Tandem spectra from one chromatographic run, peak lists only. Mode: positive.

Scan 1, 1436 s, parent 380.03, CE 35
311.93; I=100

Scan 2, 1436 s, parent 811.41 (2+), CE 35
308.25; I=3
456.40; I=2
665.76; I=5
666.47; I=11
680.16; I=48
681.01; I=12
722.70; I=12
723.49; I=4
728.01; I=6
736.70; I=100
737.43; I=26
788.24; I=20
788.93; I=6
792.68; I=3
793.62; I=9
801.70; I=6
994.48; I=3
995.51; I=2
1065.42; I=5
1066.46; I=5
1164.57; I=13
1165.60; I=13
1166.55; I=7
1221.71; I=4
1222.56; I=6
1223.57; I=3

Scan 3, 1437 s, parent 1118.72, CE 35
393.05; I=100
816.54; I=52
939.02; I=95
956.45; I=30
1054.68; I=33
1100.42; I=36

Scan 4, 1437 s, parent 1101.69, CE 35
339.01; I=4
372.28; I=2
391.28; I=3
485.28; I=18
486.30; I=8
504.27; I=6
536.22; I=2
598.40; I=5
607.37; I=11
632.47; I=3
647.19; I=29
665.23; I=100
745.23; I=4
834.25; I=2
859.46; I=2
875.40; I=2
891.32; I=7
892.40; I=5
970.44; I=7
988.43; I=3
1043.44; I=23
1073.43; I=3
1083.02; I=3
1083.67; I=27

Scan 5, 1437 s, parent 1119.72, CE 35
782.25; I=22
828.64; I=28
874.97; I=20
888.35; I=13
931.45; I=9
962.71; I=22
1005.20; I=16
1008.83; I=19
1099.55; I=100

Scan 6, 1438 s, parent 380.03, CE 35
311.92; I=100

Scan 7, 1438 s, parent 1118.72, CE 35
638.32; I=56
777.62; I=100
949.48; I=31
956.15; I=34
1020.36; I=54

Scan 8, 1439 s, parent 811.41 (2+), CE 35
308.25; I=3
666.11; I=16
666.91; I=5
679.81; I=23
680.42; I=29
681.09; I=11
722.69; I=12
723.60; I=3
727.42; I=2
728.22; I=6
736.67; I=100
737.48; I=24
787.79; I=9
788.51; I=12
793.29; I=7
794.02; I=10
802.08; I=6
994.44; I=3
995.61; I=3
1065.51; I=7
1066.51; I=5
1164.57; I=17
1165.53; I=11
1166.53; I=4
1221.52; I=5
1222.60; I=7
1223.57; I=3

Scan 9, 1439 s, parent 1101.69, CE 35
339.27; I=4
372.35; I=2
391.15; I=3
485.31; I=18
486.24; I=8
504.39; I=5
514.31; I=3
598.37; I=2
607.28; I=12
619.43; I=2
632.35; I=4
646.81; I=4
647.41; I=27
665.22; I=100
745.29; I=3
891.43; I=5
892.35; I=8
970.46; I=7
988.55; I=5
1043.42; I=20
1073.49; I=2
1083.53; I=31

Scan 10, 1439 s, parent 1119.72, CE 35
354.05; I=25
610.70; I=64
674.79; I=79
785.68; I=20
811.87; I=68
925.52; I=93
962.72; I=19
978.75; I=30
1069.39; I=100

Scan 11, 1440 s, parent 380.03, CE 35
311.96; I=100

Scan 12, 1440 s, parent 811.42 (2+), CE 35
657.73; I=2
665.88; I=5
666.55; I=6
680.08; I=44
680.98; I=15
722.62; I=12
723.45; I=4
727.65; I=3
728.35; I=3
736.64; I=100
737.52; I=15
787.91; I=7
788.57; I=14
793.31; I=5
794.06; I=3
801.81; I=3
994.33; I=3
995.49; I=2
1065.58; I=6
1066.53; I=5
1164.54; I=13
1165.55; I=12
1166.50; I=4
1221.59; I=6
1222.57; I=5

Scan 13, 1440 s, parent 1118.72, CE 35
542.61; I=17
668.50; I=100
761.50; I=13

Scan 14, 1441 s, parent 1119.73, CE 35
810.96; I=11
862.23; I=21
1063.50; I=46
1070.48; I=100

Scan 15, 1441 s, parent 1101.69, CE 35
339.11; I=4
372.15; I=2
391.30; I=3
485.27; I=15
486.31; I=6
504.25; I=6
514.40; I=2
598.39; I=2
607.31; I=11
632.39; I=4
647.29; I=28
665.30; I=100
745.31; I=2
834.44; I=3
891.37; I=6
892.32; I=6
970.49; I=5
988.39; I=4
1043.48; I=17
1073.55; I=3
1083.50; I=31

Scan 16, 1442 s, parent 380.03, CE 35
311.93; I=100

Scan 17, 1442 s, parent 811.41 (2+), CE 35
308.20; I=2
439.24; I=2
456.15; I=3
666.08; I=11
667.11; I=4
680.14; I=52
680.93; I=17
722.74; I=13
723.50; I=5
727.72; I=3
728.38; I=4
736.76; I=100
737.49; I=29
788.29; I=20
788.99; I=5
793.57; I=10
801.97; I=5
994.62; I=3
995.53; I=3
1065.45; I=4
1066.56; I=8
1067.52; I=3
1164.67; I=14
1165.62; I=16
1166.63; I=6
1221.69; I=7
1222.61; I=8

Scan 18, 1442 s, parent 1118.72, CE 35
668.27; I=52
773.21; I=100
895.54; I=56
1064.79; I=40
1070.05; I=32

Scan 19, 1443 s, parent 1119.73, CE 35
795.63; I=21
921.41; I=25
947.70; I=30
1019.77; I=56
1033.94; I=19
1034.98; I=87
1061.67; I=100
1075.95; I=15

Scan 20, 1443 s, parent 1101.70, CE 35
339.15; I=5
356.98; I=2
372.29; I=2
391.35; I=3
485.31; I=19
486.36; I=6
504.19; I=6
514.33; I=3
598.37; I=2
607.31; I=11
632.32; I=4
647.29; I=32
665.31; I=100
745.29; I=4
834.56; I=2
859.39; I=3
873.85; I=3
875.50; I=2
891.34; I=7
892.45; I=5
970.49; I=5
988.58; I=4
1043.41; I=25
1073.56; I=3
1083.65; I=31

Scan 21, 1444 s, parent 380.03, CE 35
311.00; I=4
311.96; I=100

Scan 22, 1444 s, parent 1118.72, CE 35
354.14; I=12
557.24; I=26
894.31; I=31
923.42; I=100
936.53; I=49
938.22; I=10
1060.55; I=43
1075.51; I=30
1100.25; I=26

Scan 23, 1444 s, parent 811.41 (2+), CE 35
308.26; I=2
666.12; I=10
666.92; I=3
680.07; I=45
680.99; I=8
722.37; I=7
723.14; I=8
727.69; I=5
736.58; I=100
737.48; I=17
788.13; I=18
788.95; I=5
793.17; I=6
793.83; I=4
801.75; I=6
994.42; I=4
1065.49; I=7
1066.49; I=4
1164.55; I=15
1165.57; I=10
1166.46; I=3
1221.56; I=6
1222.58; I=4

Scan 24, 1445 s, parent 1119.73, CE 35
814.34; I=20
913.05; I=22
925.60; I=100
938.14; I=33
987.36; I=57
1073.81; I=63
1101.21; I=14

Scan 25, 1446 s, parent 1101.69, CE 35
339.24; I=7
372.17; I=3
391.23; I=4
485.32; I=20
486.31; I=11
504.30; I=4
514.30; I=2
536.27; I=2
598.33; I=3
607.29; I=10
632.32; I=2
647.23; I=28
664.71; I=7
665.35; I=100
745.34; I=4
833.66; I=2
834.52; I=2
859.38; I=2
873.49; I=2
891.47; I=5
892.39; I=5
970.47; I=7
988.41; I=5
1043.44; I=18
1083.60; I=27

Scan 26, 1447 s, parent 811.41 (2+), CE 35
308.23; I=2
456.29; I=3
538.29; I=2
666.12; I=14
666.97; I=3
679.84; I=22
680.52; I=29
722.36; I=9
723.04; I=10
727.75; I=5
728.54; I=3
736.62; I=100
737.39; I=16
738.01; I=3
788.22; I=21
792.85; I=2
793.63; I=8
801.64; I=5
994.36; I=4
995.40; I=2
1065.51; I=7
1066.50; I=4
1164.45; I=14
1165.54; I=14
1166.63; I=3
1221.62; I=6
1222.58; I=5

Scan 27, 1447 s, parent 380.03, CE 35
311.91; I=100

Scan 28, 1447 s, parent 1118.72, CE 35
692.96; I=23
838.00; I=100
1070.63; I=85

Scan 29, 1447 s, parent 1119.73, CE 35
582.65; I=29
761.45; I=14
795.54; I=38
863.00; I=23
1034.85; I=97
1074.37; I=100

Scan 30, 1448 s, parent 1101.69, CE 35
339.19; I=6
391.30; I=3
485.32; I=21
486.35; I=6
504.33; I=3
514.27; I=2
536.35; I=2
598.43; I=4
607.34; I=7
632.33; I=4
647.32; I=36
665.20; I=100
834.40; I=2
859.31; I=3
891.53; I=9
892.50; I=5
970.47; I=7
988.35; I=5
1043.36; I=18
1073.62; I=2
1083.57; I=32

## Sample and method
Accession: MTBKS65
